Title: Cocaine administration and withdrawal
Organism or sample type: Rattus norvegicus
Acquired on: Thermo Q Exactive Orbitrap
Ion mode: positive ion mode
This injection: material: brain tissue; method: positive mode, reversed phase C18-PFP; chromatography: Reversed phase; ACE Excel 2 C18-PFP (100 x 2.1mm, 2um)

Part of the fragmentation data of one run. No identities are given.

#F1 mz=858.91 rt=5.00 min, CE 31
'357.03': 167; '486.54': 346; '495.38': 178; '593.68': 236; '598.26': 172; '600.20': 203; '639.53': 146; '690.37': 290; '694.22': 149; '695.78': 256; '733.13': 217; '753.15': 137; '757.53': 135; '797.68': 228; '822.69': 167; '824.72': 629; '825.49': 320; '826.39': 158; '827.76': 200; '829.59': 160; '830.66': 271; '839.26': 999; '839.87': 474; '841.11': 523; '842.04': 301; '846.56': 185; '849.20': 351; '858.68': 503

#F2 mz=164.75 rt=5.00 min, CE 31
'132.04': 152; '132.95': 999; '133.95': 34

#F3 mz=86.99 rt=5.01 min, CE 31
'55.06': 527; '57.15': 60; '69.14': 999; '87.24': 23

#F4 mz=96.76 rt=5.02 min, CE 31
'55.05': 999; '67.17': 179; '68.24': 55; '69.13': 334; '79.17': 271

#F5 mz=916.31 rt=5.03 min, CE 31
'283.30': 145; '483.52': 158; '531.03': 222; '589.16': 182; '616.80': 866; '737.97': 157; '744.92': 178; '758.58': 205; '771.94': 249; '777.81': 226; '787.28': 167; '808.90': 263; '837.54': 324; '845.91': 145; '850.86': 212; '863.51': 239; '870.18': 260; '871.58': 999; '872.65': 304; '881.25': 432; '883.04': 195; '883.85': 182; '884.52': 439; '886.93': 225; '897.72': 210; '898.71': 333; '900.01': 152; '916.65': 494

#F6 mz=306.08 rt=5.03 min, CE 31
'145.13': 79; '216.81': 66; '288.89': 999

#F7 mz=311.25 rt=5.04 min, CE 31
'166.23': 57; '167.19': 125; '177.18': 129; '185.04': 111; '197.10': 72; '200.13': 50; '219.24': 99; '226.35': 52; '237.17': 71; '238.17': 51; '250.01': 77; '252.47': 70; '265.10': 126; '266.37': 125; '267.22': 100; '270.95': 50; '274.46': 75; '275.31': 167; '278.13': 129; '279.21': 316; '280.22': 147; '283.09': 47; '284.31': 86; '285.79': 69; '292.16': 177; '293.19': 999; '294.29': 274; '311.35': 245

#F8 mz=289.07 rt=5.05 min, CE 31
'100.09': 23; '118.19': 121; '144.12': 105; '145.10': 75; '217.01': 24; '241.97': 30; '243.21': 32; '255.79': 26; '257.00': 40; '270.24': 999; '271.19': 286

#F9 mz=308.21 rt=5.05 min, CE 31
'145.03': 34; '146.10': 33; '217.59': 50; '289.35': 244; '289.98': 999; '291.03': 90

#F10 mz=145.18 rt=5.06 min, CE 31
'57.31': 32; '71.09': 37; '73.16': 311; '74.00': 30; '85.13': 999; '86.21': 218; '87.35': 30; '91.24': 27; '98.03': 100; '99.20': 83; '100.23': 263; '101.14': 376; '102.09': 316; '103.24': 144; '105.05': 25; '109.28': 103; '110.22': 32; '113.05': 95; '115.04': 125; '116.07': 88; '117.05': 180; '118.11': 371; '126.54': 194; '127.18': 726; '128.14': 139; '129.20': 33; '142.30': 34; '145.08': 43

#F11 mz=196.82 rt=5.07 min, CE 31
'95.14': 157; '105.06': 344; '109.23': 229; '119.11': 172; '121.12': 85; '123.20': 145; '124.03': 110; '127.14': 76; '135.20': 93; '136.13': 92; '137.13': 329; '138.21': 146; '141.07': 280; '147.06': 449; '149.96': 214; '151.23': 462; '152.14': 131; '153.05': 289; '154.16': 257; '155.18': 136; '161.18': 108; '163.97': 701; '165.06': 510; '167.07': 414; '168.16': 384; '169.25': 213; '178.14': 842; '179.14': 999

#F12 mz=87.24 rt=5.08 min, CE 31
'55.14': 999; '57.12': 105; '69.08': 897

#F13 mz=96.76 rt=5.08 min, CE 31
'55.12': 892; '67.09': 198; '69.10': 999; '79.04': 483; '81.02': 100; '82.20': 25; '97.06': 185

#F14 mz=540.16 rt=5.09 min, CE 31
'251.21': 220; '323.33': 158; '358.53': 195; '384.70': 158; '396.07': 235; '411.26': 281; '423.05': 223; '449.51': 179; '466.61': 188; '478.29': 187; '480.09': 203; '481.58': 219; '494.12': 260; '497.62': 192; '503.29': 272; '504.05': 183; '504.97': 173; '506.12': 196; '507.38': 879; '508.56': 701; '509.47': 441; '510.48': 164; '511.34': 261; '516.47': 165; '518.69': 161; '521.30': 672; '522.35': 999; '523.27': 952

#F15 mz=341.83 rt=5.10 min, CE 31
'295.07': 27; '309.10': 51; '310.27': 46; '323.16': 45; '324.99': 999

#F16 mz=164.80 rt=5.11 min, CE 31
'132.02': 90; '133.15': 999; '134.01': 21

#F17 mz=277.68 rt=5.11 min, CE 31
'165.08': 67; '171.21': 115; '191.09': 67; '201.10': 252; '203.28': 94; '214.96': 82; '217.15': 115; '218.27': 79; '219.15': 206; '221.17': 161; '231.12': 207; '232.14': 91; '233.04': 100; '234.67': 281; '235.31': 299; '241.19': 199; '242.08': 89; '245.04': 999; '246.06': 265; '246.97': 120; '248.12': 69; '249.02': 156; '249.93': 95; '259.16': 952; '260.04': 584; '261.07': 129; '262.27': 104; '262.98': 102

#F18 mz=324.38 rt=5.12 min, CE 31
'100.12': 350; '113.12': 93; '128.26': 42; '191.20': 34; '207.23': 56; '220.23': 56; '221.33': 111; '235.29': 61; '239.22': 53; '243.26': 50; '244.22': 70; '245.29': 34; '250.32': 36; '258.27': 43; '259.28': 46; '260.27': 31; '261.24': 66; '262.23': 78; '263.29': 31; '277.20': 39; '280.23': 90; '286.34': 71; '287.32': 196; '288.35': 208; '304.35': 39; '305.31': 308; '306.32': 999; '307.30': 90

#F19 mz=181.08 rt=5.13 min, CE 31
'116.08': 34; '132.40': 62; '133.13': 611; '134.15': 999; '135.10': 246; '149.08': 35; '161.08': 24; '162.04': 43; '163.07': 74

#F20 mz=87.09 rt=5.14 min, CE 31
'55.09': 999; '57.11': 69; '69.16': 791

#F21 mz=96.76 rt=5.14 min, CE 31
'55.17': 603; '68.97': 999; '79.13': 728

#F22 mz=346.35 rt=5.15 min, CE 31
'135.11': 78; '155.03': 45; '223.40': 42; '241.33': 159; '242.24': 249; '243.32': 51; '245.16': 70; '247.31': 56; '257.15': 49; '269.10': 79; '271.17': 63; '278.99': 44; '285.42': 70; '287.02': 74; '297.18': 530; '299.01': 132; '300.07': 116; '302.85': 65; '311.02': 172; '313.17': 245; '314.09': 122; '315.23': 92; '317.59': 98; '318.70': 64; '327.18': 363; '328.19': 463; '329.14': 999; '331.52': 89

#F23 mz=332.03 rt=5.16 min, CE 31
'285.07': 26; '286.96': 23; '297.18': 999; '299.03': 67; '313.17': 66; '314.33': 48; '315.06': 65; '316.22': 21; '332.41': 20

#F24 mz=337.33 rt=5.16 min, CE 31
'109.13': 70; '125.02': 64; '127.09': 149; '185.08': 203; '197.09': 121; '207.20': 110; '235.23': 98; '249.19': 79; '251.31': 70; '263.07': 737; '264.11': 90; '275.19': 71; '277.14': 118; '281.14': 140; '291.11': 87; '292.68': 72; '301.33': 126; '303.93': 169; '305.12': 999; '306.28': 112; '307.13': 84; '309.06': 140; '309.84': 79; '318.27': 217; '319.19': 660; '320.05': 261; '322.26': 94; '337.34': 63

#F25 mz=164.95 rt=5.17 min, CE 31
'132.04': 93; '133.09': 999; '134.05': 24

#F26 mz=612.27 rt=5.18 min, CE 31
'221.23': 98; '267.24': 127; '268.11': 97; '281.09': 121; '305.85': 123; '310.62': 149; '355.00': 541; '355.99': 307; '357.10': 196; '431.18': 100; '529.81': 99; '539.52': 138; '551.19': 105; '554.95': 135; '565.26': 651; '566.39': 323; '575.33': 169; '578.82': 172; '579.50': 288; '580.51': 376; '581.51': 170; '592.50': 100; '593.37': 489; '594.58': 561; '595.25': 999; '596.30': 170; '599.54': 277; '603.59': 104

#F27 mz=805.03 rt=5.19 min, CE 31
'405.36': 220; '498.23': 266; '521.15': 398; '631.41': 226; '648.99': 287; '651.34': 329; '662.44': 306; '704.45': 346; '736.42': 283; '741.72': 235; '743.72': 226; '744.91': 232; '755.49': 304; '757.21': 265; '760.43': 336; '769.21': 679; '771.44': 940; '772.47': 788; '773.39': 464; '778.29': 220; '781.10': 287; '785.93': 999; '786.94': 981; '787.70': 826; '788.40': 407; '799.53': 397; '803.52': 518; '804.77': 287

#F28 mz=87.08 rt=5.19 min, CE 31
'55.08': 999; '57.18': 126; '69.08': 723; '87.23': 37

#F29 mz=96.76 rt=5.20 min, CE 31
'50.72': 58; '55.24': 999; '69.10': 437; '79.16': 589; '80.13': 175

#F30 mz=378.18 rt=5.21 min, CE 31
'144.47': 45; '145.13': 235; '215.71': 22; '216.76': 159; '288.38': 41; '289.02': 299; '360.87': 999

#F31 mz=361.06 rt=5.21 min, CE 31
'231.39': 153; '239.95': 144; '245.18': 138; '250.03': 194; '253.03': 142; '268.43': 365; '282.99': 135; '286.56': 134; '298.32': 250; '300.26': 160; '304.08': 203; '311.17': 130; '314.55': 352; '315.51': 279; '316.24': 396; '317.18': 321; '318.38': 348; '328.32': 186; '328.96': 462; '331.02': 298; '332.09': 200; '333.14': 550; '337.88': 171; '343.01': 999; '344.19': 425; '345.28': 234; '346.71': 246; '361.26': 861

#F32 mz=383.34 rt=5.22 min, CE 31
'109.07': 128; '145.23': 197; '146.32': 110; '147.49': 290; '177.30': 86; '223.06': 92; '226.49': 202; '247.23': 98; '271.10': 278; '290.33': 78; '292.12': 62; '293.14': 310; '294.12': 218; '299.72': 135; '304.20': 90; '311.32': 76; '318.41': 66; '320.22': 103; '326.29': 309; '335.34': 184; '337.13': 555; '338.15': 119; '361.07': 175; '363.15': 145; '364.71': 476; '365.45': 215; '366.71': 63; '383.23': 999

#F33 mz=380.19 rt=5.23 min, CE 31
'145.02': 111; '146.02': 77; '216.72': 84; '217.77': 73; '289.06': 109; '289.96': 234; '361.27': 142; '361.96': 999; '363.09': 62

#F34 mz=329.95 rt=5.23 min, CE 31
'147.04': 215; '185.23': 251; '211.18': 196; '213.20': 191; '252.93': 277; '255.20': 446; '258.32': 452; '264.93': 205; '268.37': 275; '269.23': 254; '270.35': 296; '271.26': 252; '273.02': 327; '283.17': 336; '284.30': 190; '284.93': 376; '286.29': 334; '287.16': 806; '297.03': 999; '298.20': 301; '299.37': 328; '301.02': 470; '302.26': 219; '303.10': 196; '309.30': 656; '311.18': 765; '314.23': 235; '330.34': 361

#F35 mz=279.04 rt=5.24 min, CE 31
'149.11': 520; '204.19': 121; '204.95': 999; '222.98': 28

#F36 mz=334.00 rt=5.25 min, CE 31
'206.90': 292; '208.72': 176; '222.90': 324; '247.37': 169; '249.16': 177; '261.04': 193; '262.06': 431; '272.21': 219; '273.19': 475; '273.87': 326; '277.15': 365; '279.07': 254; '287.25': 729; '288.36': 911; '289.21': 182; '290.01': 419; '290.92': 561; '298.27': 285; '300.94': 796; '302.17': 822; '305.08': 558; '307.04': 215; '315.17': 999; '316.19': 659; '317.30': 447; '318.43': 328; '320.13': 371; '334.12': 543

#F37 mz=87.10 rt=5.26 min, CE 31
'55.08': 999; '57.15': 75; '69.07': 836

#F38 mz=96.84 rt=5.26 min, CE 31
'55.15': 999; '67.30': 116; '69.16': 608; '79.02': 436

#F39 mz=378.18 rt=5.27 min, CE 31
'144.99': 310; '216.55': 202; '288.34': 35; '288.95': 352; '360.35': 120; '360.96': 999

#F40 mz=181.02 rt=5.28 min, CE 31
'116.11': 53; '132.31': 49; '133.14': 625; '134.17': 999; '135.11': 201; '149.08': 46; '161.02': 23; '162.02': 35; '163.06': 70

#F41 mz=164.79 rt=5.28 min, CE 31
'117.96': 65; '131.98': 569; '132.98': 999; '133.95': 164; '135.02': 20; '137.17': 25; '146.11': 28; '147.14': 31; '149.79': 26; '150.88': 27

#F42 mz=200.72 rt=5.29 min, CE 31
'60.16': 65; '71.07': 37; '74.18': 68; '88.00': 123; '102.13': 92; '111.01': 83; '116.20': 47; '125.18': 36; '129.00': 34; '130.17': 47; '143.12': 612; '154.02': 999; '155.14': 81; '156.11': 47; '157.02': 45; '158.19': 88; '159.15': 109; '164.29': 211; '165.15': 37; '168.02': 290; '169.02': 483; '170.99': 48; '172.05': 51; '173.25': 86; '182.07': 351; '183.03': 464; '183.96': 63; '201.09': 47

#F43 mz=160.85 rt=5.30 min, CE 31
'101.24': 21; '114.22': 47; '115.18': 32; '117.02': 138; '118.05': 30; '128.17': 183; '129.04': 999; '133.16': 35; '142.02': 56; '143.06': 150; '144.10': 24

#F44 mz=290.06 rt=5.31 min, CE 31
'175.05': 26; '176.97': 22; '180.91': 22; '213.16': 42; '214.91': 77; '217.16': 29; '219.04': 40; '220.93': 30; '227.06': 35; '227.98': 73; '229.04': 59; '231.06': 27; '232.70': 47; '242.97': 74; '244.07': 60; '245.06': 47; '247.04': 46; '253.12': 40; '255.11': 57; '257.05': 141; '258.04': 37; '259.07': 63; '261.00': 67; '263.12': 23; '271.15': 199; '272.28': 250; '273.03': 999; '274.95': 36

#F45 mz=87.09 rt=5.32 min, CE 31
'55.10': 999; '57.16': 103; '69.15': 621

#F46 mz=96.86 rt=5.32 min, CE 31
'55.19': 543; '69.00': 999; '79.26': 281

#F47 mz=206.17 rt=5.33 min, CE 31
'161.05': 21; '173.98': 90; '187.15': 51; '191.13': 999

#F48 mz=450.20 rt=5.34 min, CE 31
'144.47': 40; '145.16': 170; '215.75': 27; '216.69': 129; '288.30': 39; '289.04': 346; '361.05': 62; '432.94': 999

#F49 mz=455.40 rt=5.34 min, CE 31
'136.12': 52; '141.21': 36; '147.80': 37; '223.29': 112; '240.31': 79; '241.39': 43; '255.27': 100; '270.15': 73; '291.92': 192; '292.85': 113; '304.92': 124; '357.25': 104; '383.25': 437; '389.94': 88; '394.78': 149; '396.33': 107; '409.39': 68; '411.08': 41; '422.33': 116; '426.94': 43; '431.74': 61; '436.36': 156; '437.24': 999; '438.32': 320; '443.59': 63; '445.89': 363; '446.72': 92; '455.33': 602

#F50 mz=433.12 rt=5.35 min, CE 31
'145.04': 999; '173.05': 159; '216.63': 280; '225.16': 177; '288.42': 271; '289.08': 352; '304.04': 292; '305.05': 172; '321.22': 160; '322.14': 168; '355.73': 469; '357.41': 653; '359.13': 263; '372.84': 547; '376.41': 257; '383.36': 153; '386.31': 542; '387.34': 340; '389.03': 448; '390.80': 167; '400.27': 528; '401.11': 874; '402.29': 210; '405.30': 456; '415.32': 989; '416.16': 184; '423.55': 191; '433.08': 153

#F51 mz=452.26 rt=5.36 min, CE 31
'145.07': 88; '146.02': 48; '216.36': 52; '217.11': 27; '217.76': 39; '288.45': 24; '289.11': 137; '289.96': 217; '360.90': 30; '361.94': 72; '433.21': 109; '433.99': 999; '434.96': 77
